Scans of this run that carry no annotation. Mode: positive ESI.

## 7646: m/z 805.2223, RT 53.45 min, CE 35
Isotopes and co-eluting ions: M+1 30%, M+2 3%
# Mass	norm. int.
271.077	669
272.107	57
433.187	81
475.233	34
519.139	999
520.230	155
557.242	61
787.339	31

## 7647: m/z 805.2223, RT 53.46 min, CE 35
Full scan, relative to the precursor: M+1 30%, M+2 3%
# Mass	norm. int.
271.059	834
272.071	139
433.144	106
475.209	30
519.162	999
520.159	406
521.196	76
559.309	60
789.291	35

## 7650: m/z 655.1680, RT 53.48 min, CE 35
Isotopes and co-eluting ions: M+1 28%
# Mass	norm. int.
207.020	833
271.167	118
272.093	117
273.071	113
274.038	51
287.145	925
329.223	215
351.244	43
369.074	999
395.264	41
449.240	67
479.215	138
520.245	52
521.250	111
522.221	159
636.168	64
637.267	159

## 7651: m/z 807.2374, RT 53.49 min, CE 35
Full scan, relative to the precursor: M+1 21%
# Mass	norm. int.
271.121	766
272.181	88
433.173	99
519.166	999
520.184	257
521.248	37
559.301	70
789.283	41

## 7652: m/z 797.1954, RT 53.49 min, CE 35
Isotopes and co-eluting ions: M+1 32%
# Mass	norm. int.
271.131	738
433.168	62
475.220	35
519.185	999
549.220	55
651.136	70
711.142	41
778.760	32

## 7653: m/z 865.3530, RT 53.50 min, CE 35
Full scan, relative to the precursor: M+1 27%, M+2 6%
# Mass	norm. int.
271.055	999
415.363	38
433.180	757
519.172	102
549.213	42
671.428	31
703.367	239
846.615	143
847.329	134
848.914	36

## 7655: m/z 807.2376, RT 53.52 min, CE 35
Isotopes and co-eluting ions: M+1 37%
# Mass	norm. int.
271.059	802
272.123	44
433.131	90
519.130	999
520.102	129
559.270	61

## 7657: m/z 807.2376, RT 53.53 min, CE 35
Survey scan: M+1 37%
# Mass	norm. int.
271.099	674
433.104	80
475.227	33
519.166	999
520.191	41
559.221	60

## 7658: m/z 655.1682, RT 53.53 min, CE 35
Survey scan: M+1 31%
# Mass	norm. int.
207.020	904
208.100	243
273.057	80
287.104	817
288.162	364
329.173	304
330.223	144
333.225	59
369.116	999
370.121	384
395.106	66
431.328	78
449.200	162
479.314	392
480.245	84
601.707	60
637.239	213
638.185	253

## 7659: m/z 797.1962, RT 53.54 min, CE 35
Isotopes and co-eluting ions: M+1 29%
# Mass	norm. int.
271.086	641
433.194	68
519.214	999
549.217	59
651.244	56
711.107	43

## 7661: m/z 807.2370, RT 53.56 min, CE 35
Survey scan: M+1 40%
# Mass	norm. int.
271.110	691
433.125	84
475.273	32
519.165	999
559.237	59

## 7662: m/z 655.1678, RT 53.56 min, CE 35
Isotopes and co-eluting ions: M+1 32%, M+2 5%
# Mass	norm. int.
207.071	789
207.939	128
287.054	955
288.190	266
329.196	421
330.174	84
369.072	999
370.116	297
395.156	56
396.243	59
431.252	115
449.198	125
450.266	53
479.340	290
480.352	61
611.465	49
637.158	218
638.165	229

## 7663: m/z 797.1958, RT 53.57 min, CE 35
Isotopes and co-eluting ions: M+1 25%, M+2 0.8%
# Mass	norm. int.
271.067	670
433.099	66
475.183	30
519.141	999
549.238	60
651.157	70
711.194	39

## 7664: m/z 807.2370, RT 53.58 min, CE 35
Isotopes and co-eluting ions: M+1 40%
# Mass	norm. int.
271.055	812
272.102	534
273.090	99
433.069	46
434.121	95
519.284	739
520.168	999
521.088	303
559.232	46
560.321	101
561.378	46
722.292	31
790.255	37

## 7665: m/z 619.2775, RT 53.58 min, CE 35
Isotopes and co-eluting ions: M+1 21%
# Mass	norm. int.
271.143	32
315.185	31
329.244	120
471.310	117
472.372	96
583.430	30
601.314	999

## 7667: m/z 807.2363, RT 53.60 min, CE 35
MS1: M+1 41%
# Mass	norm. int.
271.141	670
433.164	87
475.164	35
519.178	999
559.220	64

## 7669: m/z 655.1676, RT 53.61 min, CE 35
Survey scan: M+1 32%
# Mass	norm. int.
207.071	872
208.124	97
287.091	711
288.192	103
329.115	363
330.185	69
351.147	36
369.022	999
370.130	136
395.154	84
431.250	59
449.210	140
479.248	243
480.400	43
620.341	35
637.143	216
638.241	153

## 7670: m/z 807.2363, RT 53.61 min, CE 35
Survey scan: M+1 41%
# Mass	norm. int.
271.146	759
272.078	436
273.213	90
433.161	64
434.123	72
476.217	38
519.187	592
520.202	999
521.253	291
560.289	79
561.352	36
722.187	37
790.253	35

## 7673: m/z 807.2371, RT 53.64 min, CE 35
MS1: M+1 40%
# Mass	norm. int.
271.135	873
272.123	559
273.151	144
433.133	79
434.177	88
435.236	32
519.279	720
520.173	999
521.157	491
559.255	42
560.226	93
561.354	44
790.320	42

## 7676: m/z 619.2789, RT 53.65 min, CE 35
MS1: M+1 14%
# Mass	norm. int.
271.179	41
329.253	99
471.393	85
472.450	46
575.263	35
601.240	999

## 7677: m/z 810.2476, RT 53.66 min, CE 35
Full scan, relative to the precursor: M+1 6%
# Mass	norm. int.
271.115	639
272.119	472
273.095	257
433.130	41
434.143	71
435.150	61
477.317	33
519.194	353
520.227	589
521.180	999
522.213	196
560.327	37
561.283	100
791.276	53

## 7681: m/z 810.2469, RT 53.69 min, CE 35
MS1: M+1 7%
# Mass	norm. int.
271.080	777
272.099	600
273.108	350
274.146	67
433.101	51
434.277	51
435.232	81
501.866	32
519.188	469
520.174	633
521.153	999
522.204	366
559.384	40
560.353	45
561.233	66
675.401	48
791.326	37
792.291	48

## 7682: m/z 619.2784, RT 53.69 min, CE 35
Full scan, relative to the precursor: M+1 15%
# Mass	norm. int.
271.161	31
329.226	97
471.405	35
472.482	50
575.326	47
601.255	999

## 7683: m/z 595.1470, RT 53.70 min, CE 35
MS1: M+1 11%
# Mass	norm. int.
287.104	532
301.191	999
309.104	488
329.229	367
365.204	84
383.222	32
395.186	213
425.133	34
433.291	104
463.117	275
559.252	33
576.964	499

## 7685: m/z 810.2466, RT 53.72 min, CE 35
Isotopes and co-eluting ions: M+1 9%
# Mass	norm. int.
271.083	768
272.107	539
273.073	294
274.125	41
433.142	62
434.171	75
435.133	79
519.198	459
520.262	840
521.178	999
522.232	185
560.249	34
561.230	80
723.358	40
791.326	61

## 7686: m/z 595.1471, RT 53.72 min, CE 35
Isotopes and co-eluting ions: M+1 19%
# Mass	norm. int.
287.170	795
299.075	40
301.182	999
309.110	772
329.141	706
390.384	39
395.208	452
413.164	97
437.744	43
449.426	76
457.148	58
463.145	443
521.155	41
547.697	44
550.302	50
551.153	71
577.188	477
586.219	83

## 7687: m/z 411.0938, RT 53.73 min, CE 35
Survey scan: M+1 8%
# Mass	norm. int.
134.969	32
145.049	34
163.027	999
181.147	32
307.090	100
393.390	315

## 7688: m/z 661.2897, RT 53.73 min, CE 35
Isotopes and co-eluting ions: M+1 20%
# Mass	norm. int.
490.300	54
522.262	206
585.412	40
611.363	242
629.348	999
643.295	95

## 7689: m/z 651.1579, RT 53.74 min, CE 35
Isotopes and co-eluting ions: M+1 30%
# Mass	norm. int.
271.061	970
272.072	999
273.142	225
434.204	46
435.209	30
476.204	46
519.161	290
520.138	942
521.236	394
566.179	80
634.279	79

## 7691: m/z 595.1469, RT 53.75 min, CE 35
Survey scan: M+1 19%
# Mass	norm. int.
287.131	999
291.128	32
301.215	693
309.146	654
329.135	517
353.242	72
365.261	37
377.199	32
395.241	230
413.108	37
431.141	73
433.234	37
463.065	234
541.150	66
559.005	40
576.499	162
577.212	624
586.492	75

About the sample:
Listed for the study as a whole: Petroselinum crispum, blank sample
Instrument: LTQ-FT (Thermo Fisher Scientific)
Run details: treatment: cultivation shelf grown, 34S labeled; organism: Petroselinum crispum; cultivar: Paramount; tissue: shoot
Title: LC-MS analysis of parsley
Repository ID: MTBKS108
